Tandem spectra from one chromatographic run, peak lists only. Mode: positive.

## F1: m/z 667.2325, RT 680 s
158.9733: 125; 166.1429: 114; 226.9655: 116; 429.1810: 125; 494.8697: 110; 533.3770: 143; 642.4682: 130; 664.2277: 159; 664.4941: 118; 667.2316: 999

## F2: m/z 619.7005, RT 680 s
133.0561: 153; 229.0296: 161; 307.1959: 153; 345.2075: 230; 347.3309: 170; 453.3244: 153; 481.3322: 283; 616.1387: 163; 617.4586: 200; 619.6970: 999

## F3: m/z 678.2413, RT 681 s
195.1230: 153; 373.2617: 95; 512.8843: 86; 577.3938: 87; 620.9099: 105; 628.4624: 98; 648.8696: 93; 651.4650: 92; 674.7365: 122; 678.2418: 999

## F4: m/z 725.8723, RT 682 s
438.3111: 53; 447.3192: 57; 467.3374: 48; 505.3633: 61; 689.4937: 53; 706.1909: 397; 706.5236: 335; 706.8552: 225; 707.1978: 84; 725.8737: 999

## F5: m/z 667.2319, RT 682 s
133.0917: 51; 303.2016: 66; 392.9586: 54; 468.3286: 69; 504.3634: 69; 511.3551: 66; 518.3472: 81; 577.4028: 77; 652.8251: 52; 667.2315: 999

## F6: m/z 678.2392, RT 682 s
374.2498: 140; 396.2511: 123; 427.1760: 120; 433.2888: 150; 435.7744: 104; 477.3330: 108; 518.3596: 103; 669.4480: 102; 675.5144: 185; 678.2408: 999

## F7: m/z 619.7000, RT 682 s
166.1401: 159; 200.9615: 133; 304.1751: 124; 315.2209: 131; 409.9612: 133; 487.3532: 136; 600.5555: 136; 609.4354: 130; 616.0098: 122; 619.6989: 999

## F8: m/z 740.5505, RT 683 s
409.2885: 23; 438.3173: 20; 460.3310: 17; 467.3351: 16; 489.3425: 20; 554.9001: 16; 605.4431: 16; 621.4586: 14; 737.5384: 18; 740.5507: 999

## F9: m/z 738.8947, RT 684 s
351.2435: 402; 373.2558: 667; 447.3152: 469; 460.3255: 615; 467.3411: 431; 489.3448: 423; 736.5246: 536; 736.7802: 435; 737.0289: 999; 737.2962: 417

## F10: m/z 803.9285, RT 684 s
438.8268: 54; 525.8899: 50; 526.3754: 60; 612.9484: 51; 754.8939: 58; 755.0269: 56; 755.2167: 82; 755.5621: 116; 798.9333: 62; 803.9286: 999

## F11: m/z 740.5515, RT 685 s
117.0973: 18; 431.3030: 14; 438.3076: 12; 438.8120: 16; 467.3372: 16; 489.3448: 19; 518.3754: 13; 725.5145: 12; 737.5471: 15; 740.5505: 999

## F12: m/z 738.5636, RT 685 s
373.7590: 767; 380.2684: 846; 409.2931: 639; 431.3082: 894; 433.3022: 668; 438.3142: 725; 447.3191: 837; 489.8505: 999; 736.5386: 903; 736.7822: 840

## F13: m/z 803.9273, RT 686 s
226.9677: 57; 380.2676: 83; 417.2880: 62; 740.2117: 65; 755.2327: 162; 755.5543: 71; 755.9037: 74; 795.5883: 66; 798.5399: 62; 803.9283: 999

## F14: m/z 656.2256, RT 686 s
388.2654: 74; 410.2940: 101; 417.2794: 76; 490.3604: 105; 511.3594: 125; 519.3762: 114; 569.4080: 77; 595.0685: 84; 651.4610: 81; 656.2278: 999

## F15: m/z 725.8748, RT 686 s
389.2754: 20; 400.2871: 18; 409.2905: 29; 409.7904: 17; 438.3121: 28; 447.3196: 18; 467.3371: 23; 554.3970: 21; 706.5233: 17; 725.8768: 999

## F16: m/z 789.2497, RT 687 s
431.3034: 42; 497.3510: 48; 740.1351: 45; 740.2220: 86; 740.5466: 247; 740.8847: 214; 741.2154: 178; 741.5554: 66; 741.8861: 61; 789.2508: 999

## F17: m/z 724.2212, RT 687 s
313.2148: 499; 389.2747: 748; 409.2885: 607; 438.3154: 699; 438.8134: 536; 447.3195: 587; 467.3397: 999; 496.3591: 535; 505.3649: 472; 563.4116: 547

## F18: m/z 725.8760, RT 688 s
380.2679: 16; 389.2738: 16; 409.2934: 21; 438.3172: 16; 447.3188: 21; 467.3379: 16; 496.3588: 17; 621.4505: 21; 679.5035: 17; 725.8760: 999

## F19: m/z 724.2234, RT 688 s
351.2451: 439; 380.2681: 445; 409.2961: 479; 438.3131: 790; 439.3159: 508; 447.3218: 606; 467.3373: 999; 467.8405: 470; 525.3798: 754; 679.5023: 605

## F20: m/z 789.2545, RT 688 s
87.0499: 38; 380.2644: 40; 574.9379: 39; 591.4334: 36; 726.1985: 49; 740.2221: 69; 740.5475: 160; 740.8802: 182; 741.2263: 63; 789.2543: 999

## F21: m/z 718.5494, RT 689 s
380.2645: 618; 389.2749: 622; 409.2936: 999; 409.7940: 625; 429.3037: 639; 438.3095: 880; 447.3194: 804; 467.3383: 679; 467.8394: 620; 525.8851: 643

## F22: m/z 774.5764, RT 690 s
117.0942: 65; 389.2794: 59; 424.2963: 79; 725.5412: 278; 725.8733: 339; 726.2125: 379; 726.5411: 229; 726.8805: 64; 727.2010: 90; 774.5791: 999

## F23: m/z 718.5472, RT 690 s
380.2725: 403; 380.7726: 420; 409.2922: 786; 438.3109: 725; 438.8155: 418; 447.3210: 509; 467.3387: 999; 467.8372: 450; 496.3591: 703; 563.4038: 439

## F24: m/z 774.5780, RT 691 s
247.8481: 39; 361.2439: 32; 496.3580: 34; 725.5427: 135; 725.8799: 351; 726.2102: 227; 726.5463: 105; 726.8755: 56; 773.0467: 36; 774.5794: 999

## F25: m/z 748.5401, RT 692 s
714.5332: 96; 725.5401: 999; 725.8756: 986; 726.2128: 895; 726.5419: 709; 726.8781: 207; 727.2129: 149; 744.9020: 123; 745.2181: 100; 745.5685: 85

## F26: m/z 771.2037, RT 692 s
157.1089: 100; 366.7480: 122; 380.2759: 126; 467.3355: 113; 511.3650: 127; 725.5425: 872; 725.8788: 999; 726.2103: 723; 726.5460: 379; 726.8829: 249

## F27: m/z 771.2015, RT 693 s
186.1351: 95; 489.3475: 84; 598.4288: 95; 725.5389: 921; 725.8768: 999; 726.2086: 819; 726.5485: 486; 726.8743: 132; 737.2821: 84; 769.5603: 81

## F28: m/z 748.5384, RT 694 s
373.2513: 69; 706.5222: 65; 715.2469: 81; 725.5386: 664; 725.8739: 999; 726.2088: 894; 726.5468: 315; 726.8819: 84; 745.5649: 72; 745.8827: 66

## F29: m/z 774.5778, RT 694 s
409.2952: 30; 424.2999: 32; 447.3237: 35; 598.4423: 34; 725.5389: 97; 725.8745: 152; 726.2106: 207; 726.5441: 125; 726.8784: 83; 774.5792: 999

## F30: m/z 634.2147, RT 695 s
133.0952: 250; 158.9701: 255; 226.9649: 202; 418.2767: 207; 467.3286: 272; 490.3547: 242; 533.3877: 207; 549.4015: 245; 627.0400: 195; 634.2140: 999

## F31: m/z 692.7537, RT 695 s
115.0828: 170; 232.1550: 188; 392.9474: 181; 396.7754: 246; 402.2829: 179; 475.3523: 184; 540.3881: 249; 636.9406: 280; 689.2499: 267; 692.7584: 999

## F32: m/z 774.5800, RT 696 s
389.2747: 23; 395.2792: 32; 482.3436: 23; 540.4024: 22; 725.5433: 130; 725.8778: 74; 726.2139: 109; 726.5444: 66; 726.8794: 44; 774.5786: 999

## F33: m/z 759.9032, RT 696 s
115.0845: 54; 373.2667: 60; 408.7893: 55; 409.2880: 67; 467.8441: 55; 679.5052: 62; 726.0045: 58; 740.2108: 62; 740.5513: 76; 759.9028: 999

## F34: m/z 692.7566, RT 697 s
148.9895: 111; 244.1705: 94; 290.1952: 98; 468.8394: 103; 526.8889: 118; 578.4149: 94; 620.9528: 100; 627.4581: 131; 644.9695: 102; 692.7546: 999

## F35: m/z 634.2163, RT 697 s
90.9814: 150; 158.9758: 120; 217.1251: 99; 351.2414: 97; 376.9298: 97; 393.2714: 122; 410.2796: 123; 467.3425: 123; 489.3616: 105; 634.2208: 999

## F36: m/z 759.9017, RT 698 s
389.2707: 38; 409.2903: 76; 409.8007: 34; 431.3090: 45; 438.8198: 41; 447.3291: 40; 460.8288: 58; 740.2256: 50; 740.5453: 36; 759.9038: 999

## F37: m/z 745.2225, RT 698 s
159.1487: 66; 395.2366: 64; 621.4550: 69; 725.5388: 450; 725.8765: 305; 726.2136: 287; 726.5492: 108; 737.5583: 69; 741.5604: 143; 745.2237: 999

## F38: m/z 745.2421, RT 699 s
117.1013: 58; 157.1175: 69; 496.3693: 50; 715.2750: 63; 725.5598: 300; 725.8911: 274; 726.2264: 207; 726.5613: 85; 738.5617: 50; 745.2408: 999

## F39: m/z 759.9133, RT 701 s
233.1895: 29; 344.2463: 25; 380.2865: 23; 402.2880: 40; 409.8022: 25; 431.3119: 34; 467.3423: 29; 489.8668: 23; 714.7874: 25; 759.9141: 999

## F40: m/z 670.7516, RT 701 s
417.7911: 161; 446.3083: 179; 453.3413: 165; 540.3967: 170; 606.9272: 179; 621.4565: 172; 650.5235: 158; 667.4576: 195; 668.4616: 262; 670.7546: 999

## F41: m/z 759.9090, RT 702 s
373.2602: 21; 375.2613: 23; 433.3069: 20; 459.3169: 22; 460.3298: 21; 467.3362: 24; 489.3490: 30; 554.4184: 23; 563.4094: 20; 759.9095: 999

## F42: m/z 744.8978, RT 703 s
117.0998: 39; 380.2745: 36; 438.3210: 43; 467.3405: 36; 496.8733: 36; 505.3677: 42; 525.3826: 49; 725.8826: 46; 726.2075: 37; 744.8964: 999

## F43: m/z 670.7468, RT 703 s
163.0108: 157; 323.7126: 123; 375.2554: 113; 461.3108: 115; 496.3763: 148; 649.4653: 145; 667.4445: 134; 668.1780: 115; 668.4489: 173; 670.7478: 999

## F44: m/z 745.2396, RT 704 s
186.1386: 23; 409.3018: 24; 438.3249: 37; 438.8248: 26; 467.3533: 32; 525.3935: 23; 554.4172: 32; 725.5498: 38; 737.5681: 23; 745.2411: 999

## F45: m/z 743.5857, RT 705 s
389.2841: 779; 409.3002: 753; 438.3225: 999; 467.3492: 922; 525.3937: 788; 679.5204: 574; 737.5648: 531; 740.2250: 478; 740.5592: 959; 740.7955: 677

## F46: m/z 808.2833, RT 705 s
438.8123: 95; 475.3336: 117; 744.9023: 312; 759.5820: 402; 759.9205: 234; 760.2509: 557; 760.5856: 178; 760.9162: 146; 760.9698: 118; 808.2842: 999

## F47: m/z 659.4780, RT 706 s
367.2556: 117; 388.7733: 144; 415.1777: 123; 479.0060: 129; 483.3418: 115; 492.3599: 130; 539.3976: 135; 584.4119: 153; 652.4865: 133; 659.4789: 999

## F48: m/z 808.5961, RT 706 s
179.1285: 149; 417.2892: 126; 475.3407: 112; 504.3688: 104; 511.4478: 108; 759.5506: 195; 759.8978: 222; 760.2340: 278; 760.5605: 224; 808.5975: 999

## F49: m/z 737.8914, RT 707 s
255.1738: 355; 371.2525: 323; 380.2658: 313; 409.2837: 499; 409.7902: 321; 438.3113: 491; 467.3341: 999; 467.8409: 443; 496.3578: 323; 563.4078: 323

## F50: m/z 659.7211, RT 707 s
221.0210: 165; 307.8538: 121; 361.2282: 153; 388.2751: 129; 424.2981: 143; 432.2951: 179; 522.3658: 123; 628.9467: 144; 657.4822: 145; 659.7225: 999

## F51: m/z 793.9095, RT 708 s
157.1283: 114; 438.3074: 112; 569.3897: 99; 726.2322: 99; 744.8741: 462; 745.2101: 420; 745.5476: 329; 745.8703: 331; 746.2068: 199; 793.9081: 999

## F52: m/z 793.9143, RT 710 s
99.0849: 58; 186.1314: 105; 197.1253: 55; 744.8743: 200; 745.2112: 408; 745.5490: 435; 745.8856: 230; 746.2165: 90; 746.5557: 56; 793.9138: 999

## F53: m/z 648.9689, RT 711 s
172.1185: 137; 273.2095: 167; 366.2560: 139; 482.3358: 217; 511.4493: 177; 591.9539: 150; 598.9352: 160; 598.9882: 150; 647.4617: 240; 648.9678: 999

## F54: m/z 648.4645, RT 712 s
97.0789: 147; 343.2328: 147; 364.7585: 145; 372.9215: 181; 374.2393: 151; 388.2555: 159; 410.2923: 145; 411.9611: 145; 644.9506: 138; 648.4727: 999

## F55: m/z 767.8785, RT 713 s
279.1762: 101; 744.8802: 706; 745.2187: 807; 745.5483: 999; 745.6559: 100; 745.8810: 491; 746.2059: 171; 746.5433: 129; 764.5613: 185; 765.7906: 137

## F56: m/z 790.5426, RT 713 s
389.2645: 99; 482.3342: 133; 605.4196: 105; 744.8805: 999; 745.2142: 950; 745.3818: 98; 745.5530: 973; 745.8835: 370; 746.2233: 146; 788.9141: 94

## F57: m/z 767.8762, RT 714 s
226.9523: 115; 744.8831: 658; 745.2143: 999; 745.5493: 611; 745.8814: 392; 746.2151: 109; 764.2259: 157; 764.5649: 187; 766.0220: 114; 766.2860: 153

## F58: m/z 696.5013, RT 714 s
330.2117: 199; 367.2376: 202; 375.2508: 197; 430.9659: 184; 457.1501: 182; 461.8249: 182; 464.9875: 187; 681.7349: 184; 682.9966: 192; 696.4991: 999

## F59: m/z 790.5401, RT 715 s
409.2887: 169; 419.2727: 164; 454.3138: 160; 467.3311: 163; 744.8790: 688; 745.2144: 999; 745.5496: 759; 745.8879: 505; 746.2244: 204; 788.9228: 183

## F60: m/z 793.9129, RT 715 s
419.2784: 32; 540.8818: 43; 621.4613: 37; 627.4625: 33; 744.8854: 199; 745.2116: 194; 745.5473: 267; 745.8719: 118; 746.5489: 48; 793.9135: 999

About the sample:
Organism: Mus musculus
Instrument: maXis
Treatment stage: Post-treatment
Time: day after treatment: d15
Treatment: pHMO in drinking water
Material: feces
Method: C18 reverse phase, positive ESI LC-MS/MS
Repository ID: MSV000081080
